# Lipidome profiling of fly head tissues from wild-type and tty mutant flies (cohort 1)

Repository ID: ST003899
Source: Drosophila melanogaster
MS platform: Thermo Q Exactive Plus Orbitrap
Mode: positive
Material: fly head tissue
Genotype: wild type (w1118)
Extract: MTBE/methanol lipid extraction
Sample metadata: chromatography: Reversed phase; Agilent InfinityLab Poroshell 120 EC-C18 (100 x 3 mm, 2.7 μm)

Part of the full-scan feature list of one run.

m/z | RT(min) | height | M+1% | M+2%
302.305 | 7.82 | 6.9e4 | 19 | -
322.259 | 7.82 | 1.0e5 | 20 | -
305.232 | 7.83 | 6.6e4 | - | -
678.177 | 7.83 | 6.4e4 | 40 | -
369.182 | 7.84 | 1.3e5 | 26 | -
470.303 | 7.84 | 6.6e4 | 31 | -
444.142 | 7.84 | 5.0e4 | 37 | -
456.287 | 7.85 | 5.8e4 | - | -
614.181 | 7.85 | 5.5e4 | 36 | -
311.126 | 7.86 | 1.3e5 | - | -
441.372 | 7.86 | 7.6e4 | - | -
455.388 | 7.87 | 1.8e5 | - | -
386.209 | 7.88 | 8.0e4 | - | -
360.328 | 7.89 | 6.4e4 | - | -
317.324 | 7.91 | 2.0e5 | - | -
469.403 | 7.91 | 1.1e5 | - | -
352.321 | 7.91 | 8.1e4 | 30 | -
425.188 | 7.93 | 5.1e4 | - | -
328.081 | 7.94 | 7.5e4 | - | -
337.234 | 7.94 | 5.4e4 | - | -
310.201 | 7.95 | 1.7e5 | - | -
463.136 | 7.95 | 5.2e4 | 30 | -
387.113 | 7.95 | 6.1e4 | - | -
458.303 | 7.95 | 5.8e4 | 52 | -
414.183 | 7.95 | 5.0e4 | - | -
441.154 | 7.96 | 9.8e4 | - | -
314.324 | 7.97 | 4.6e5 | 10 | -
844.281 | 7.97 | 9.7e4 | - | -
437.374 | 7.97 | 5.0e4 | 39 | -
327.078 | 7.99 | 3.6e5 | - | -
321.287 | 7.99 | 5.0e4 | - | -
414.277 | 8.00 | 8.7e4 | 22 | -
436.290 | 8.00 | 7.4e4 | 56 | -
302.139 | 8.02 | 1.2e5 | - | -
473.327 | 8.02 | 7.2e4 | - | -
928.620 | 8.02 | 5.4e4 | 46 | -
300.309 | 8.03 | 4.1e5 | 19 | -
448.918 | 8.03 | 8.0e4 | - | -
470.841 | 8.03 | 7.8e4 | - | -
450.915 | 8.03 | 6.5e4 | - | -
370.295 | 8.03 | 6.1e4 | - | -
451.314 | 8.04 | 8.9e4 | 54 | -
307.094 | 8.05 | 1.1e5 | - | -
884.594 | 8.05 | 1.1e5 | - | -
766.494 | 8.05 | 8.3e4 | 45 | -
335.258 | 8.05 | 5.2e4 | - | -
454.867 | 8.06 | 4.6e5 | - | -
456.864 | 8.06 | 2.1e5 | - | -
473.949 | 8.06 | 1.1e5 | - | -
331.188 | 8.06 | 8.5e4 | - | -
479.940 | 8.06 | 6.8e4 | - | -
477.943 | 8.07 | 1.8e5 | - | -
445.918 | 8.08 | 4.0e5 | 12 | -
381.110 | 8.08 | 1.1e5 | - | -
450.873 | 8.08 | 3.0e5 | 10 | -
475.946 | 8.08 | 2.2e5 | - | -
429.301 | 8.08 | 9.8e4 | 49 | -
455.870 | 8.08 | 5.0e4 | - | -
451.909 | 8.09 | 2.8e5 | - | -
436.879 | 8.09 | 2.0e5 | - | -
840.568 | 8.09 | 2.0e5 | 49 | -
468.844 | 8.09 | 9.0e4 | - | -
885.597 | 8.09 | 5.4e4 | - | -
722.468 | 8.11 | 1.5e5 | 43 | 11
595.288 | 8.12 | 8.1e4 | - | -
796.541 | 8.13 | 3.5e5 | 48 | 14
328.215 | 8.13 | 1.2e5 | - | -
337.180 | 8.13 | 1.1e5 | - | -
333.334 | 8.13 | 1.0e5 | - | -
362.187 | 8.13 | 5.0e4 | - | -
435.885 | 8.14 | 7.8e4 | - | -
453.906 | 8.14 | 7.1e4 | - | -
453.873 | 8.14 | 5.7e4 | - | -
399.193 | 8.14 | 5.3e4 | - | -
354.206 | 8.14 | 1.0e5 | - | -
407.288 | 8.14 | 7.6e4 | 63 | -
461.930 | 8.14 | 5.1e4 | - | -
374.196 | 8.15 | 1.2e5 | 29 | -
679.445 | 8.16 | 8.3e4 | 25 | -
319.169 | 8.16 | 6.9e4 | - | -
329.153 | 8.17 | 5.3e5 | 25 | 3
361.184 | 8.17 | 4.8e5 | - | -
332.331 | 8.17 | 4.2e5 | - | -
571.288 | 8.17 | 3.1e5 | 29 | -
634.416 | 8.17 | 2.4e5 | - | -
753.518 | 8.17 | 2.3e5 | 31 | 6
318.300 | 8.17 | 7.4e4 | 24 | -
680.425 | 8.17 | 6.3e4 | 40 | -
311.258 | 8.18 | 2.4e5 | 23 | -
553.277 | 8.18 | 1.8e5 | - | -
371.198 | 8.18 | 8.6e4 | 23 | -
593.270 | 8.18 | 6.6e4 | 28 | -
351.135 | 8.18 | 5.2e4 | - | -
416.243 | 8.19 | 2.6e5 | 29 | -
678.442 | 8.19 | 2.0e5 | - | -
355.215 | 8.19 | 1.1e5 | - | -
521.270 | 8.19 | 1.1e5 | 16 | -
468.389 | 8.20 | 1.8e5 | - | -
636.399 | 8.20 | 8.5e4 | - | -
416.258 | 8.20 | 6.3e4 | - | -
592.372 | 8.21 | 1.0e5 | 35 | -
352.170 | 8.21 | 1.3e5 | 25 | -
635.419 | 8.21 | 8.5e4 | - | -
554.280 | 8.22 | 5.5e4 | - | -
520.267 | 8.23 | 4.0e5 | - | -
504.320 | 8.23 | 3.0e5 | 25 | 8
590.390 | 8.23 | 2.4e5 | - | -
424.363 | 8.23 | 1.9e5 | 30 | -
572.437 | 8.23 | 6.3e4 | - | -
460.294 | 8.24 | 4.1e5 | 24 | 6
350.173 | 8.24 | 4.1e5 | 16 | -
548.346 | 8.24 | 1.4e5 | 32 | -
319.284 | 8.24 | 1.2e5 | - | -
372.241 | 8.24 | 1.1e5 | - | -
380.337 | 8.25 | 1.9e5 | 25 | -
330.210 | 8.25 | 1.6e5 | 21 | -
512.416 | 8.25 | 1.2e5 | 29 | -
335.165 | 8.25 | 9.9e4 | - | -
363.310 | 8.25 | 7.3e4 | - | -
416.267 | 8.26 | 3.1e5 | 18 | -
469.393 | 8.26 | 5.3e4 | - | -
591.393 | 8.27 | 7.8e4 | 25 | -
336.311 | 8.27 | 2.8e5 | 20 | -
546.364 | 8.27 | 1.8e5 | 31 | -
396.311 | 8.27 | 1.0e5 | 26 | -
421.223 | 8.27 | 7.4e4 | - | -
357.147 | 8.27 | 6.0e4 | - | -
325.234 | 8.27 | 5.7e4 | - | -
528.411 | 8.28 | 8.6e4 | - | -
440.268 | 8.28 | 5.5e4 | - | -
496.267 | 8.28 | 5.4e4 | - | -
301.177 | 8.33 | 1.6e5 | 26 | -
339.172 | 8.34 | 6.2e4 | - | -
502.337 | 8.35 | 1.4e5 | - | -
422.326 | 8.36 | 4.3e5 | 32 | 5
378.357 | 8.36 | 1.3e5 | - | -
317.151 | 8.36 | 6.0e4 | - | -
392.373 | 8.36 | 4.9e4 | - | -
483.271 | 8.37 | 1.6e5 | - | -
465.261 | 8.37 | 9.5e4 | 30 | -
484.384 | 8.39 | 1.3e5 | - | -
343.168 | 8.39 | 7.8e4 | - | -
577.414 | 8.40 | 2.7e5 | 21 | -
414.321 | 8.40 | 1.1e5 | - | -
512.228 | 8.40 | 8.7e4 | - | -
622.443 | 8.40 | 7.5e4 | - | -
533.206 | 8.40 | 6.6e4 | - | -
726.354 | 8.40 | 6.6e4 | - | -
313.234 | 8.41 | 1.8e5 | 23 | -
313.143 | 8.42 | 1.3e5 | - | -
416.337 | 8.42 | 1.2e5 | 35 | -
544.359 | 8.42 | 1.0e5 | - | -
597.303 | 8.43 | 3.9e5 | 33 | -
337.273 | 8.43 | 2.7e5 | 23 | -
511.224 | 8.43 | 2.5e5 | - | -
309.283 | 8.43 | 2.1e5 | - | -
315.195 | 8.43 | 8.8e4 | - | -
614.330 | 8.44 | 6.7e4 | - | -
474.281 | 8.45 | 4.3e5 | 27 | -
459.190 | 8.45 | 1.4e5 | - | -
725.350 | 8.45 | 1.4e5 | - | -
528.251 | 8.45 | 7.0e4 | - | -
484.275 | 8.45 | 5.4e4 | - | -
472.340 | 8.46 | 1.1e5 | - | -
458.311 | 8.46 | 9.8e4 | - | -
619.285 | 8.46 | 9.2e4 | - | -
580.296 | 8.46 | 8.4e4 | - | -
460.326 | 8.46 | 6.0e4 | - | -
408.249 | 8.46 | 5.7e4 | - | -
475.162 | 8.46 | 5.3e4 | - | -
848.515 | 8.46 | 5.3e4 | - | -
440.358 | 8.46 | 1.6e5 | 34 | -
302.269 | 8.46 | 1.6e5 | 23 | -
465.207 | 8.46 | 9.5e4 | - | -
444.308 | 8.46 | 7.7e4 | - | -
380.254 | 8.47 | 4.5e5 | - | -
435.314 | 8.47 | 3.7e5 | - | -
421.232 | 8.47 | 1.1e5 | - | -
401.176 | 8.47 | 8.2e4 | - | -
339.250 | 8.47 | 6.8e4 | - | -
366.285 | 8.47 | 6.4e4 | - | -
629.423 | 8.47 | 6.0e4 | - | -
396.332 | 8.48 | 2.9e5 | 27 | -
325.158 | 8.48 | 7.5e4 | - | -
368.315 | 8.48 | 5.3e4 | - | -
739.466 | 8.49 | 8.6e4 | - | -
393.161 | 8.49 | 7.6e4 | - | -
368.292 | 8.49 | 6.6e4 | - | -
361.440 | 8.49 | 6.1e4 | - | -
474.306 | 8.49 | 5.4e4 | - | -
450.333 | 8.50 | 3.3e5 | 16 | -
385.210 | 8.50 | 2.5e5 | - | -
745.425 | 8.50 | 2.2e5 | 28 | -
393.267 | 8.50 | 1.5e5 | - | -
309.283 | 8.50 | 1.5e5 | - | -
305.159 | 8.50 | 1.3e5 | - | -
311.221 | 8.50 | 6.1e4 | - | -
502.377 | 8.50 | 5.4e4 | - | -
412.342 | 8.50 | 5.4e4 | - | -
523.286 | 8.51 | 2.0e5 | - | -
